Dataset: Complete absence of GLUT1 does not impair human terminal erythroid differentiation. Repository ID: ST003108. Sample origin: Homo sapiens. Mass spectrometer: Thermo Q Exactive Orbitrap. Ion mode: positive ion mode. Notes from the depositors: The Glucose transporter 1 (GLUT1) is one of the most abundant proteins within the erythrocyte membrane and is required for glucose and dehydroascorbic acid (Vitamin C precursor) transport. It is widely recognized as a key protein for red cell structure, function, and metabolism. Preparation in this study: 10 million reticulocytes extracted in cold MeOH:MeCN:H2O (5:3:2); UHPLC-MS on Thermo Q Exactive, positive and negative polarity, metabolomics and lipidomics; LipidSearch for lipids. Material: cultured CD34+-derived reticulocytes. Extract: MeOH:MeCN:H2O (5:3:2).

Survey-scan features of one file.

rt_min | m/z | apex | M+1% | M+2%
0.60 | 420.8849 | 2.5e6 | - | -
0.60 | 352.8975 | 2.3e6 | - | -
0.60 | 488.8724 | 1.4e6 | - | -
0.60 | 254.8993 | 1.2e6 | - | -
0.60 | 556.8599 | 1.1e6 | - | -
0.60 | 189.1597 | 1.0e6 | 10 | -
0.60 | 624.8471 | 9.7e5 | - | -
0.60 | 692.8338 | 8.7e5 | - | -
0.60 | 300.9048 | 5.6e5 | - | -
0.60 | 776.7955 | 4.4e5 | - | -
0.60 | 186.9120 | 4.1e5 | - | -
0.60 | 750.7913 | 4.1e5 | - | -
0.60 | 818.7777 | 3.2e5 | - | -
0.60 | 200.0406 | 2.9e5 | - | -
0.61 | 216.9227 | 1.5e7 | 2 | 33
0.61 | 232.8966 | 9.3e6 | - | -
0.61 | 234.8938 | 3.6e6 | - | -
0.61 | 248.8706 | 2.5e6 | - | -
0.61 | 250.8679 | 1.1e6 | - | -
0.61 | 244.8705 | 5.6e5 | - | -
0.61 | 284.9100 | 5.3e5 | - | -
0.61 | 112.8961 | 6.4e6 | - | -
0.61 | 206.8938 | 4.7e6 | - | -
0.61 | 208.8908 | 3.1e6 | - | -
0.61 | 222.8677 | 3.0e6 | - | -
0.61 | 98.9193 | 2.6e6 | - | -
0.61 | 224.8648 | 2.0e6 | - | -
0.61 | 114.8930 | 1.8e6 | - | -
0.61 | 236.0794 | 1.4e6 | - | -
0.61 | 220.1055 | 1.3e6 | - | -
0.61 | 266.8492 | 1.3e6 | - | -
0.61 | 264.8522 | 1.3e6 | - | -
0.61 | 148.9353 | 6.7e5 | - | -
0.61 | 280.0918 | 5.4e5 | - | -
0.61 | 296.0656 | 4.6e5 | - | -
0.61 | 210.8879 | 4.4e5 | - | -
0.61 | 120.0035 | 4.0e5 | - | -
0.61 | 211.1416 | 3.2e5 | - | -
0.61 | 116.8911 | 3.2e5 | - | -
0.62 | 80.9485 | 1.5e7 | - | -
0.62 | 96.9223 | 7.7e6 | - | -
0.62 | 164.9300 | 6.2e6 | - | -
0.62 | 82.9456 | 5.9e6 | - | -
0.62 | 225.0343 | 1.9e6 | - | -
0.62 | 382.7663 | 6.3e5 | - | -
0.62 | 324.8078 | 6.2e5 | - | -
0.62 | 104.9927 | 6.0e5 | - | -
0.62 | 191.0401 | 5.2e5 | - | -
0.62 | 398.7405 | 5.1e5 | - | -
0.62 | 135.0028 | 2.9e5 | - | -
0.62 | 219.0263 | 1.8e7 | 7 | 7
0.62 | 196.8649 | 4.5e6 | - | -
0.62 | 198.8620 | 4.3e6 | - | -
0.62 | 256.8203 | 3.8e6 | - | -
0.62 | 254.8233 | 3.1e6 | - | -
0.62 | 221.0419 | 2.9e6 | 7 | 7
0.62 | 138.9064 | 2.4e6 | - | -
0.62 | 214.8358 | 2.0e6 | - | -
0.62 | 272.7943 | 2.0e6 | - | -
0.62 | 258.8175 | 1.8e6 | - | -
0.62 | 140.9034 | 1.7e6 | - | -
0.62 | 270.7972 | 1.5e6 | - | -
0.62 | 200.8590 | 1.3e6 | - | -
0.62 | 388.7113 | 1.3e6 | - | -
0.62 | 179.1283 | 1.2e6 | - | -
0.62 | 372.7376 | 1.2e6 | - | -
0.62 | 222.8884 | 1.2e6 | - | -
0.62 | 390.7084 | 1.1e6 | - | -
0.62 | 274.7913 | 9.9e5 | - | -
0.62 | 312.7818 | 9.7e5 | - | -
0.62 | 446.6698 | 8.5e5 | - | -
0.62 | 432.6931 | 7.9e5 | - | -
0.62 | 448.6670 | 7.9e5 | - | -
0.62 | 154.8802 | 7.8e5 | - | -
0.62 | 430.6961 | 7.5e5 | - | -
0.62 | 280.8468 | 7.2e5 | - | -
0.62 | 147.0763 | 6.8e5 | - | -
0.62 | 238.8623 | 6.5e5 | - | -
0.62 | 87.0811 | 6.2e5 | - | -
0.62 | 296.8208 | 6.0e5 | - | -
0.62 | 386.7142 | 6.0e5 | - | -
0.62 | 506.6255 | 5.8e5 | - | -
0.62 | 288.7683 | 5.7e5 | - | -
0.62 | 404.6853 | 5.5e5 | - | -
0.62 | 134.0448 | 5.5e5 | - | -
0.62 | 370.7405 | 5.4e5 | - | -
0.62 | 178.0086 | 5.3e5 | - | -
0.62 | 156.8774 | 5.3e5 | - | -
0.62 | 282.8439 | 4.9e5 | - | -
0.62 | 260.8146 | 4.9e5 | - | -
0.62 | 504.6279 | 4.9e5 | - | -
0.62 | 286.7711 | 4.9e5 | - | -
0.62 | 406.6825 | 4.9e5 | - | -
0.62 | 450.6639 | 4.8e5 | - | -
0.62 | 490.6510 | 4.8e5 | - | -
0.62 | 392.7055 | 4.5e5 | - | -
0.62 | 508.6227 | 4.5e5 | - | -
0.62 | 318.7731 | 4.2e5 | - | -
0.62 | 428.6991 | 3.9e5 | - | -
0.62 | 169.0582 | 3.9e5 | - | -
